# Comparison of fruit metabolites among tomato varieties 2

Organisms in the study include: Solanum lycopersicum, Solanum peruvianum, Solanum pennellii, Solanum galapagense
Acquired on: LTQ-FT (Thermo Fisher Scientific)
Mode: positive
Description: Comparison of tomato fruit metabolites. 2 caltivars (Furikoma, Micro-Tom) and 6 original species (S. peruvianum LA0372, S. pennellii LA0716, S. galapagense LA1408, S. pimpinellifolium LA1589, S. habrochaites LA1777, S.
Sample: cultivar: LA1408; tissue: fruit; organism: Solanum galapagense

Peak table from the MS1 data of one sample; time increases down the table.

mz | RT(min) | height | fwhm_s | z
275.079 | 28.25 | 1.1e5 | 6 | 1
273.077 | 28.30 | 1.2e6 | 13 | -
273.075 | 28.32 | 2.0e7 | 11 | 1
235.180 | 28.42 | 3.2e5 | 6 | -
274.079 | 28.44 | 7.9e5 | 9 | -
235.180 | 28.59 | 3.6e5 | 11 | 1
235.180 | 28.69 | 3.7e5 | 13 | -
303.086 | 28.75 | 2.6e5 | 10 | 1
273.076 | 28.83 | 1.2e5 | 7 | -
273.075 | 29.18 | 5.6e5 | 11 | 1
244.191 | 29.18 | 1.1e5 | 12 | -
273.076 | 29.29 | 1.6e5 | 11 | -
380.033 | 29.36 | 1.3e5 | 8 | -
303.086 | 29.60 | 5.8e5 | 8 | 1
303.086 | 29.65 | 3.3e5 | 8 | 1
380.032 | 29.80 | 1.4e5 | 60 | -
235.180 | 30.21 | 4.3e5 | 96 | -
316.284 | 30.36 | 7.0e5 | 8 | -
235.180 | 30.41 | 4.6e5 | 21 | 1
380.032 | 30.41 | 1.5e5 | 38 | -
235.180 | 30.77 | 5.0e5 | 37 | -
380.032 | 30.77 | 1.5e5 | 40 | 1
380.032 | 31.10 | 1.6e5 | 22 | -
318.300 | 31.49 | 8.3e5 | 10 | 1
376.038 | 31.52 | 5.8e5 | 252 | 1
235.180 | 31.52 | 5.3e5 | 19 | -
235.180 | 31.78 | 4.8e5 | 25 | 1
376.039 | 31.84 | 5.0e5 | 7 | -
235.180 | 32.13 | 4.6e5 | 12 | 1
235.180 | 32.37 | 5.1e5 | 18 | 1
380.032 | 32.62 | 1.7e5 | 95 | 1
235.180 | 32.65 | 4.9e5 | 11 | -
376.039 | 32.67 | 5.3e5 | 11 | 1
235.181 | 32.83 | 4.3e5 | 7 | -
228.196 | 32.97 | 1.0e5 | 10 | 1
235.180 | 33.08 | 5.1e5 | 24 | -
376.039 | 33.11 | 5.3e5 | 9 | -
235.180 | 33.37 | 5.5e5 | 28 | 1
378.035 | 33.40 | 5.7e5 | 26 | 1
376.039 | 33.48 | 4.9e5 | 7 | -
